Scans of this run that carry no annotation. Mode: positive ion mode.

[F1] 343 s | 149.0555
m/z 149.058;100 105.032;14.

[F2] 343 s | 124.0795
m/z 115.959;56 83.063;100.

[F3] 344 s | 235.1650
m/z 229.993;48 219.148;72 213.089;86 202.130;52 195.010;46 194.982;100 179.110;52 137.130;58 133.966;56 132.057;68.

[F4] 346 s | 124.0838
m/z 124.085;100 107.059;4 105.033;5 102.971;5 95.045;4 84.961;4 83.060;3.

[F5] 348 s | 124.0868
m/z 124.085;100 107.062;3 101.946;3 97.026;3 84.960;3.

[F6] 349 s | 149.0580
m/z 149.057;100 105.068;5 105.035;27 91.050;6 77.039;9.

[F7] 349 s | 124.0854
m/z 124.086;100 114.964;3 84.055;3.

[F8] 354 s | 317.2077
m/z 294.881;5 256.149;5 207.053;6 150.063;17 149.059;100 149.018;5 106.034;6 105.031;13 101.056;6 98.984;6.

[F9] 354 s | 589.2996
m/z 589.295;58 464.213;16 344.168;16 343.163;70 304.170;13 303.171;50 301.155;52 300.135;22 299.139;100 180.098;45.

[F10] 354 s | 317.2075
m/z 317.206;31 283.135;7 271.045;7 240.987;7 187.005;7 150.063;16 149.058;100 138.064;7 128.105;7 105.031;19.

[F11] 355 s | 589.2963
m/z 466.244;14 464.216;19 344.172;15 343.159;43 304.173;18 303.167;82 301.151;37 300.145;15 299.137;100 180.101;40.

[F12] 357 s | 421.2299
m/z 421.228;100 419.178;33 399.292;4 396.029;5 355.208;6 321.143;11 252.265;5 236.985;5 211.098;5 144.102;4.

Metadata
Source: Homo sapiens
Instrument: impact
Run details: extract: ethanol-water (9:1); method: C18 reverse phase, ESI positive, Maxis Impact HD; time: day 6; material: feces; clinical group: healthy
Dataset: Malawi Legume Study
